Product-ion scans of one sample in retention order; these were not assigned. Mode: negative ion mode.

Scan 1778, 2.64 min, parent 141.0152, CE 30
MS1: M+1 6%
S above 25% of base peak: 115.7891	114.4431	90.7282	82.5587.

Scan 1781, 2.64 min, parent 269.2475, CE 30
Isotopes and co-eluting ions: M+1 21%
S above 25% of base peak: 269.2474. W below 5%: 203.0877.

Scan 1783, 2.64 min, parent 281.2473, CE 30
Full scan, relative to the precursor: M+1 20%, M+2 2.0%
S above 25% of base peak: 281.2474. W below 5%: 70.3101.

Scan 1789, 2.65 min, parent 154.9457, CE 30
S above 25% of base peak: 154.9457. W below 5%: 100.9200	72.9913.

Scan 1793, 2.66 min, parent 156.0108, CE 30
S above 25% of base peak: 156.0109	92.0489. W below 5%: 79.9795	78.9720	78.8868.

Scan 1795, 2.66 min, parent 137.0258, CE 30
S above 25% of base peak: 94.9788. M 5-25%: 131.8922	99.1135	80.9901	76.9683	73.9647.

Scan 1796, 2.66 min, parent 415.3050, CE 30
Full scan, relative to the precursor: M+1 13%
S above 25% of base peak: 378.8640	332.8842	314.8723. M 5-25%: 251.1405	203.1001	110.0044	83.8857.

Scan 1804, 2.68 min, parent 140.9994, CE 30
S above 25% of base peak: 102.7079.

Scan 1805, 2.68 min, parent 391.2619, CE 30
S above 25% of base peak: 331.2667. M 5-25%: 171.8799	171.8632.

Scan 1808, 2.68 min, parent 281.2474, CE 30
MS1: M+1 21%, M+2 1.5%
S above 25% of base peak: 281.2473. W below 5%: 70.3099.

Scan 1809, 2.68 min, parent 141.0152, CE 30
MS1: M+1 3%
S above 25% of base peak: 122.6168	101.8319	98.1459	70.3214	70.1785.

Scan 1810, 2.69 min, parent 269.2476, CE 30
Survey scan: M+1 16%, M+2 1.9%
S above 25% of base peak: 269.2475. W below 5%: 201.2530.

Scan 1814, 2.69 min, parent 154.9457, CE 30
S above 25% of base peak: 154.9457. W below 5%: 72.9914.

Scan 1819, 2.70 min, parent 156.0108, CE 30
S above 25% of base peak: 156.0108	92.0489. W below 5%: 124.8771	93.9583	79.9796	78.9714.

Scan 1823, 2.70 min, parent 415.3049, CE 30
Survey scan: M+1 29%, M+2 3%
S above 25% of base peak: 314.8711. M 5-25%: 378.8648	273.9475	261.8284	255.2154	158.8175	133.9272.

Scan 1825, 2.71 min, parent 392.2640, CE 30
S above 25% of base peak: 364.9374	364.7487	332.2663	201.2483	123.8446.

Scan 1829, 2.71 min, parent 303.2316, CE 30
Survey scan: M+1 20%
S above 25% of base peak: 303.2317. W below 5%: 75.8109.

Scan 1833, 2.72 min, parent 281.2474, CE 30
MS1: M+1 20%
S above 25% of base peak: 281.2473. W below 5%: 197.9106.

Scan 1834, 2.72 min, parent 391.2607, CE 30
S above 25% of base peak: 331.2648	201.2201. M 5-25%: 286.9113.

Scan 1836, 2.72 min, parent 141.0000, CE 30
S above 25% of base peak: 97.2031	80.8095	75.0030.

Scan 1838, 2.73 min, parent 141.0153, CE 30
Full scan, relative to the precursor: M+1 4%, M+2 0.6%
S above 25% of base peak: 141.0186	130.8749	118.6563.

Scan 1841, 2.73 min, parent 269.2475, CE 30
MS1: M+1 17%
S above 25% of base peak: 269.2474. W below 5%: 203.0947.

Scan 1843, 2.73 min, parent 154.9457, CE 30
S above 25% of base peak: 154.9457. W below 5%: 72.9913.

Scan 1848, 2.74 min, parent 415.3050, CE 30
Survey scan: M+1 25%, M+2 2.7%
S above 25% of base peak: 378.8643	332.8823	314.8719. M 5-25%: 378.2010	201.2522	166.1823.

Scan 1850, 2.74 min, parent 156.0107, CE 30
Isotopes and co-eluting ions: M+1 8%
S above 25% of base peak: 156.0108	92.0489. W below 5%: 79.9794	78.9716.

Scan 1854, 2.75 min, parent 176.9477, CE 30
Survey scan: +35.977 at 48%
S above 25% of base peak: 156.9414. M 5-25%: 176.9483	158.9369	94.9788. W below 5%: 174.9534.

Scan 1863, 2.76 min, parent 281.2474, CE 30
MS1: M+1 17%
S above 25% of base peak: 281.2473. W below 5%: 70.3099.

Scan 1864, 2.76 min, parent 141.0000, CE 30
S above 25% of base peak: 104.1353	98.6987	97.5452.

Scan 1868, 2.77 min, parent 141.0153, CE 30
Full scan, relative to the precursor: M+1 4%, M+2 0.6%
S above 25% of base peak: 126.0999	117.0934	103.1394	101.9159	101.8839	98.9546	97.0372	95.9768	81.0924	74.0887	72.8860.

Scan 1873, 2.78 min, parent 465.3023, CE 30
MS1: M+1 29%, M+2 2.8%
S above 25% of base peak: 465.3023	96.9584.

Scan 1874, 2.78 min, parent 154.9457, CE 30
S above 25% of base peak: 154.9457. W below 5%: 108.0146	72.9914.

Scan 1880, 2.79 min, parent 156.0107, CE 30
S above 25% of base peak: 156.0108	92.0489. W below 5%: 140.1539	123.9044	81.9439	79.9792	78.9717.

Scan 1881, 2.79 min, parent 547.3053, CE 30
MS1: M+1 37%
S above 25% of base peak: 465.3021	96.9584. W below 5%: 528.5687	319.0168	203.0954	104.9964.

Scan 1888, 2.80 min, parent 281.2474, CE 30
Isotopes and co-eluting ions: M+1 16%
S above 25% of base peak: 281.2473. W below 5%: 70.3098.

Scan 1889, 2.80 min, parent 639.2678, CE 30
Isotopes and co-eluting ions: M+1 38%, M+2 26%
S above 25% of base peak: 465.3024. M 5-25%: 96.9583. W below 5%: 379.5749	307.2607	199.3802	199.3612.

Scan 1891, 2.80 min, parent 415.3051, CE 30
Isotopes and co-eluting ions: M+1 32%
S above 25% of base peak: 314.8716. M 5-25%: 378.8643	332.8853	203.1115	81.9292.

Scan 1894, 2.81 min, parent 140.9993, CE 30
S above 25% of base peak: 100.2239	95.3205	72.2780.

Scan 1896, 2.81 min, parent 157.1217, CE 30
S above 25% of base peak: 157.1217	113.9247. M 5-25%: 96.9743. W below 5%: 143.0542	98.9377	93.0523	92.0489	79.9969.

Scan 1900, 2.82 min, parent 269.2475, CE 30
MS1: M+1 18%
S above 25% of base peak: 269.2474. W below 5%: 269.3154	269.1761	269.1620.

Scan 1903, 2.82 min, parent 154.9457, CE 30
S above 25% of base peak: 154.9457. W below 5%: 110.8716	106.9428	72.9913.

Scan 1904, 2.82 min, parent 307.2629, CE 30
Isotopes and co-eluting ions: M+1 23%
S above 25% of base peak: 307.2630. W below 5%: 217.0911.

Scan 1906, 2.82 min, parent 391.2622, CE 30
S above 25% of base peak: 331.2664. M 5-25%: 384.0105	269.2482	203.1008.

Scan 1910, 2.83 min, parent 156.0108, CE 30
S above 25% of base peak: 156.0108	92.0489. W below 5%: 79.9796	78.9717.

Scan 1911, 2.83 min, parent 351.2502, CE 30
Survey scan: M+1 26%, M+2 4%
S above 25% of base peak: 269.2475. M 5-25%: 351.2503.

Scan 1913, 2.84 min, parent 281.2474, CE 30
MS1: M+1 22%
S above 25% of base peak: 281.2473. W below 5%: 70.3101.

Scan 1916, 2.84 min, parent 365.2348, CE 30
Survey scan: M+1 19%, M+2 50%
S above 25% of base peak: 269.2475. W below 5%: 292.8896	283.2637	203.1024.

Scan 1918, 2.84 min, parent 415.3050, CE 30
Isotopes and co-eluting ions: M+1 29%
S above 25% of base peak: 314.8720. M 5-25%: 378.8669	201.2542	110.1335.

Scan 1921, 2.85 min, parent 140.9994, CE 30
S above 25% of base peak: 125.0820	90.8687	75.8886	70.0768.

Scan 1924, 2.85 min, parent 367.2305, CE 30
S above 25% of base peak: 269.2474. W below 5%: 350.2344	348.1794	188.9644.

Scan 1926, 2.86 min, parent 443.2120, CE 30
S above 25% of base peak: 172.9563	154.9457. M 5-25%: 278.9371	269.2470. W below 5%: 360.8780	209.0513	155.8624.

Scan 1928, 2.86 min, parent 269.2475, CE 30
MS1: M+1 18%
S above 25% of base peak: 269.2474. W below 5%: 269.1764.

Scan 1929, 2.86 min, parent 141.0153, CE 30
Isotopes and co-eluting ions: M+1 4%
S above 25% of base peak: 135.4479	132.5071.

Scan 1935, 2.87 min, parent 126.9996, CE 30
S above 25% of base peak: 100.0259	94.7783	76.0459.

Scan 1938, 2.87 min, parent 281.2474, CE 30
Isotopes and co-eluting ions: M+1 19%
S above 25% of base peak: 281.2474.

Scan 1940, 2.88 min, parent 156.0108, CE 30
S above 25% of base peak: 156.0107	92.0488. W below 5%: 128.8742	79.9793	78.9718.

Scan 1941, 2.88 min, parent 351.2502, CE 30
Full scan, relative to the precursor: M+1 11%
S above 25% of base peak: 269.2472. M 5-25%: 351.2504. W below 5%: 149.3148	104.5680	98.1177	78.7784	75.8263	70.2815.

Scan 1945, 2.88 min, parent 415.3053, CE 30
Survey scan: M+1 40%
S above 25% of base peak: 378.8647	314.8721. M 5-25%: 332.8860	270.3036	203.8427	175.7949.

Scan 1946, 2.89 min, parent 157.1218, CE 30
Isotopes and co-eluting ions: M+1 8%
S above 25% of base peak: 157.1218	113.9246. M 5-25%: 98.9373. W below 5%: 113.0950	96.9745	93.0520	75.0070.

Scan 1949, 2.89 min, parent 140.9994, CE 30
S above 25% of base peak: 81.3249	80.7347.

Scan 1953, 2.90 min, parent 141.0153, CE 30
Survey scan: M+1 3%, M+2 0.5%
S above 25% of base peak: 138.9541	135.5819	105.9594	97.7640.

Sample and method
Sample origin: Homo sapiens
Acquired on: Thermo Q Exactive Plus Orbitrap
This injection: material: jejunum lumen supernatant; time: time point 11; method: CSH, negative mode; factor: Time point 11
Data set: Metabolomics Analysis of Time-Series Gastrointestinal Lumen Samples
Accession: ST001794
